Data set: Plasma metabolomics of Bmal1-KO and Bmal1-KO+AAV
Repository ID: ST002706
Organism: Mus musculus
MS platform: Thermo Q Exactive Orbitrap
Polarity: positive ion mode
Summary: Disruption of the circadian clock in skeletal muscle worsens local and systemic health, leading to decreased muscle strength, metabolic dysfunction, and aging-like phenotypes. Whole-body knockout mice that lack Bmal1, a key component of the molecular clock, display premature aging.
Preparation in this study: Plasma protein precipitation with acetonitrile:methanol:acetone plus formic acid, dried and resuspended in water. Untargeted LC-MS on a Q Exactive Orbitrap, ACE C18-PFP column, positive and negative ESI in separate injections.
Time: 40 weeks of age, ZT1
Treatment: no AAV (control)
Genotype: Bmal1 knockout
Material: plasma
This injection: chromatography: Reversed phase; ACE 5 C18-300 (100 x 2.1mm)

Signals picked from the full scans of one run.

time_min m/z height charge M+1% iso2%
0.06 429.371 9.5e5 - - -
0.06 147.975 9.2e5 - - -
0.06 223.987 8.8e5 - - -
0.06 359.165 8.7e5 - - -
0.06 228.195 8.4e5 - - -
0.06 102.509 8.3e5 - - -
0.06 327.917 7.9e5 - - -
0.06 86.506 7.9e5 - - -
0.06 77.001 7.9e5 - - -
0.06 335.163 7.7e5 - - -
0.06 213.982 7.3e5 - - -
0.06 101.012 7.2e5 - - -
0.06 149.939 6.8e5 - - -
0.06 506.358 6.4e5 - - -
0.06 163.965 5.8e5 - - -
0.06 91.006 5.7e5 - - -
0.06 116.972 5.5e5 - - -
0.06 118.028 5.5e5 - - -
0.06 418.746 5.4e5 - - -
0.06 326.918 4.8e5 - - -
0.06 113.518 4.6e5 - - -
0.06 119.025 4.6e5 - - -
0.06 86.007 4.4e5 - - -
0.06 79.997 4.3e5 - - -
0.06 78.501 4.2e5 - - -
0.06 185.982 4.1e5 - - -
0.06 226.179 4.0e5 - - -
0.06 119.014 3.8e5 - - -
0.06 201.990 3.7e5 - - -
0.06 114.956 3.7e5 - - -
0.06 160.964 3.0e5 - - -
0.06 114.960 2.4e5 - - -
0.06 106.520 2.0e5 - - -
0.06 343.285 2.0e5 - - -
0.06 504.342 2.0e5 - - -
0.06 199.000 1.9e5 - - -
0.06 339.162 1.8e5 - - -
0.06 190.977 1.8e5 - - -
0.06 244.190 1.3e5 - - -
0.06 96.972 1.3e5 - - -
0.06 760.581 9.6e5 1 31 -
0.06 224.011 8.8e5 - - -
0.06 132.531 8.1e5 - - -
0.06 107.518 6.5e5 - - -
0.06 784.581 5.9e5 - - -
0.06 810.596 5.6e5 1 73 -
0.06 101.071 4.8e5 - - -
0.06 226.011 4.7e5 - - -
0.06 399.762 4.5e5 - - -
0.06 432.261 3.8e5 - - -
0.06 250.177 3.3e5 - - -
0.06 125.071 3.3e5 - - -
0.06 215.980 2.7e5 - - -
0.06 205.016 2.5e5 - - -
0.07 143.039 9.2e5 - - -
0.07 81.521 9.1e5 - - -
0.07 88.076 4.3e5 - - -
0.07 167.012 3.9e5 - - -
0.07 102.091 3.7e5 - - -
0.07 74.060 2.7e5 - - -
0.07 123.091 2.2e5 - - -
0.07 94.045 9.1e5 - - -
0.07 147.970 3.7e5 - - -
0.07 282.909 2.5e5 - - -
0.07 208.943 2.2e5 - - -
0.07 346.008 1.8e5 - - -
0.07 241.883 1.7e5 - - -
0.07 276.896 1.6e5 - - -
0.07 168.483 1.3e5 - - -
0.07 125.964 1.3e5 - - -
0.07 184.485 1.1e5 - - -
0.08 128.971 4.7e5 - - -
0.08 169.997 4.6e5 - - -
0.08 169.977 4.2e5 1 11 -
0.08 165.982 3.3e5 - - -
0.08 149.956 2.7e5 - - -
0.08 249.969 1.4e5 - - -
0.08 197.992 1.4e5 - - -
0.08 214.003 1.2e5 - - -
0.08 275.887 1.1e5 - - -
0.08 170.469 1.1e5 - - -
0.08 176.971 8.1e5 - - -
0.08 156.966 5.5e5 - - -
0.08 195.993 3.1e5 - - -
0.08 178.990 2.0e5 - - -
0.08 226.953 1.2e5 - - -
0.08 236.938 1.2e5 - - -
0.08 126.972 1.1e5 - - -
0.09 162.998 2.5e5 - - -
0.09 82.537 9.4e5 - - -
0.09 122.547 2.9e5 - - -
0.13 135.101 1.9e5 - - -
0.13 144.065 1.1e5 - - -
0.13 145.049 1.4e5 - - -
0.13 253.179 1.2e5 - - -
0.14 163.060 1.0e5 - - -
0.15 135.080 1.3e5 - - -
0.15 136.021 1.1e5 - - -
0.16 115.075 7.0e5 - - -
0.16 143.106 5.6e5 - - -
